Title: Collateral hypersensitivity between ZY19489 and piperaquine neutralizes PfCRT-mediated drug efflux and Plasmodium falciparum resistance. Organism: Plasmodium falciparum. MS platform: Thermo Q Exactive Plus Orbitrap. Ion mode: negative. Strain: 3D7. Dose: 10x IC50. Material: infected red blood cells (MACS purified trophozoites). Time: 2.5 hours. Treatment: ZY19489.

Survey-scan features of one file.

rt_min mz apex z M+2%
14.29 142.963 5.7e4 - -
14.30 400.014 6.6e4 - -
14.30 303.084 5.6e4 - -
14.31 344.031 6.0e4 - -
14.32 219.563 6.6e4 - -
14.33 271.058 6.5e4 - -
14.33 202.109 6.4e4 - -
14.34 440.134 1.5e5 1 -
14.35 338.990 2.6e5 1 -
14.35 176.936 1.9e5 - -
14.35 396.038 1.7e5 - -
14.35 352.901 9.7e4 - -
14.35 514.954 8.5e4 - -
14.35 219.088 8.0e4 - -
14.35 199.062 5.6e4 - -
14.36 208.062 6.9e4 - -
14.37 474.035 2.1e5 1 -
14.38 154.966 1.7e5 - -
14.39 156.075 3.7e5 1 -
14.39 112.041 6.1e4 - -
14.40 342.940 5.6e5 1 -
14.40 334.959 2.2e5 - -
14.40 173.010 1.3e5 - -
14.40 192.972 1.2e5 - -
14.40 518.905 8.9e4 - -
14.41 174.086 1.2e5 - -
14.41 278.111 8.3e4 - -
14.42 279.107 1.6e5 - -
14.42 174.961 1.5e5 - -
14.42 156.067 8.2e4 - -
14.43 185.082 1.2e5 - -
14.45 203.057 1.3e5 - -
14.45 260.151 1.2e5 - -
14.45 200.130 1.1e5 - -
14.45 246.135 6.0e4 - -
14.47 196.939 5.0e5 - -
14.48 160.936 1.0e5 - -
14.49 171.067 5.0e5 1 -
14.50 601.988 4.2e5 1 4
14.51 211.098 1.1e5 - -
14.52 276.989 4.0e5 1 -
14.53 161.082 3.2e5 1 -
14.56 664.120 5.5e4 1 -
14.58 281.123 8.2e4 - -
14.58 303.084 7.1e4 - -
14.60 250.116 6.8e4 - -
14.60 219.124 5.5e4 - -
14.61 189.094 3.1e5 1 14
14.61 251.112 1.6e5 - -
14.61 259.098 1.4e5 - -
14.61 258.102 1.0e5 - -
14.61 188.098 8.1e4 - -
14.62 261.097 8.6e4 - -
14.62 169.049 7.2e4 - -
14.62 165.039 5.7e4 - -
14.63 286.240 4.6e5 1 -
14.63 304.080 9.1e4 - -
14.65 199.062 1.0e5 - -
14.65 215.177 5.9e4 - -
14.66 317.100 5.8e4 - -
14.67 165.039 6.4e4 - -
14.69 199.098 5.5e4 - -
14.70 196.977 1.2e5 - -
14.73 415.356 2.8e5 1 -
14.73 158.083 9.6e4 - -
14.73 401.340 9.6e4 - -
14.74 305.046 3.2e5 1 -
14.74 174.961 8.1e4 - -
14.75 217.004 3.6e5 - -
14.75 182.989 1.7e5 - -
14.75 228.125 1.1e5 - -
14.75 112.986 7.6e4 - -
14.75 202.988 6.3e4 - -
14.76 422.089 4.6e5 1 4
14.76 233.104 2.9e5 - -
14.76 272.115 1.4e5 - -
14.76 155.002 1.2e5 - -
14.76 157.051 1.1e5 - -
14.77 268.120 5.0e5 1 -
14.77 211.098 1.9e5 1 -
14.78 303.084 1.1e5 - -
14.78 174.954 9.6e4 - -
14.79 163.041 5.5e4 - -
14.85 151.020 1.3e5 - -
14.85 205.072 9.2e4 - -
14.85 313.130 7.0e4 - -
14.86 292.178 5.6e4 - -
14.88 198.078 3.7e5 1 -
14.88 202.039 7.3e4 - -
14.88 233.159 7.0e4 - -
14.89 385.188 8.0e4 1 -
14.90 172.099 2.9e5 - -
14.90 333.112 2.4e5 1 33
14.90 481.086 1.1e5 1 -
14.90 163.062 8.4e4 - -
14.90 323.132 6.0e4 - -
14.90 344.136 5.7e4 - -
14.91 355.262 2.4e5 1 -
14.91 217.051 5.6e4 - -
14.92 150.024 1.0e5 - -
14.92 203.035 9.7e4 - -
14.92 457.604 9.2e4 2 -
14.93 208.135 3.7e5 1 -
14.93 191.093 1.9e5 - -
14.93 151.023 8.7e4 - -
14.94 193.035 5.9e4 - -
14.95 217.072 4.6e5 1 -
14.96 270.136 6.0e4 - -
14.96 174.962 5.8e4 - -
14.98 262.039 3.5e5 - -
14.98 217.035 2.4e5 - -
14.98 165.039 9.2e4 - -
14.98 304.178 8.4e4 - -
14.98 260.046 7.4e4 - -
14.98 226.997 6.1e4 - -
14.99 219.028 3.5e5 - -
14.99 263.035 2.2e5 - -
14.99 244.156 1.1e5 1 -
14.99 221.024 9.0e4 - -
15.00 261.042 2.2e5 - -
15.00 220.027 1.3e5 - -
15.00 187.062 8.0e4 - -
15.00 175.021 6.6e4 - -
15.00 306.046 6.6e4 - -
15.00 462.068 5.6e4 - -
15.01 121.030 5.2e5 1 -
15.03 171.067 2.5e5 1 -
15.03 224.057 9.9e4 - -
15.03 178.019 6.3e4 - -
15.03 174.961 5.9e4 - -
15.04 289.167 1.6e5 - -
15.04 127.077 1.3e5 - -
15.04 219.031 5.9e4 - -
15.05 333.112 3.2e5 1 34
15.05 194.031 1.5e5 - -
15.05 169.088 1.5e5 1 -
15.05 195.027 1.5e5 - -
15.05 481.086 1.3e5 1 -
15.05 385.188 9.2e4 1 -
15.05 344.136 8.0e4 - -
15.05 123.625 7.9e4 - -
15.06 163.062 1.4e5 - -
15.06 323.132 9.2e4 - -
15.06 495.082 9.1e4 1 -
15.06 239.034 8.6e4 - -
15.06 131.014 7.8e4 - -
15.07 238.038 9.8e4 - -
15.07 179.015 8.6e4 - -
15.07 216.039 6.1e4 - -
15.08 218.032 4.5e5 - -
15.08 174.025 6.1e4 - -
15.09 203.110 4.9e5 - -
15.09 230.140 7.1e4 - -
15.09 284.115 6.9e4 - -
15.09 175.021 6.0e4 - -
15.11 183.103 6.4e4 - -
15.12 286.240 4.9e5 1 -
15.12 129.056 1.9e5 - -
15.15 286.133 9.1e4 - -
15.15 315.128 7.3e4 - -
15.16 316.125 1.9e5 - -
15.16 271.121 1.9e5 - -
15.16 326.203 1.8e5 1 67
15.16 357.050 1.2e5 - -
15.16 245.121 8.2e4 - -
15.16 293.120 6.0e4 - -
15.17 247.117 5.5e5 1 29
15.17 202.114 4.4e5 1 34
15.17 246.121 2.8e5 1 29
15.17 241.106 2.6e5 1 -
15.17 317.121 1.9e5 1 -
15.17 287.130 1.2e5 - -
15.17 217.126 7.7e4 - -
15.17 333.193 6.6e4 - -
15.17 158.817 5.7e4 - -
15.18 165.020 4.9e5 - -
15.18 264.132 4.6e5 1 20
15.18 358.225 8.0e4 - -
15.18 392.267 7.5e4 - -
15.18 221.121 6.7e4 - -
15.18 263.135 5.9e4 - -
15.18 200.987 5.8e4 - -
15.18 167.072 5.5e4 - -
15.19 388.272 3.0e5 1 -
15.19 242.141 1.2e5 - -
15.20 261.096 1.1e5 - -
15.20 263.112 9.9e4 - -
15.20 185.100 6.1e4 - -
15.21 224.130 8.4e4 - -
15.22 219.088 1.1e5 - -
15.23 156.103 5.7e5 1 -
15.23 320.063 4.7e5 1 -
15.23 174.954 7.8e4 - -
15.23 302.053 5.8e4 - -
15.24 131.072 2.8e5 - -
15.24 264.138 9.0e4 - -
15.24 186.078 8.3e4 - -
15.24 242.213 7.5e4 - -
15.25 345.277 2.2e5 1 -
15.25 214.146 9.3e4 - -
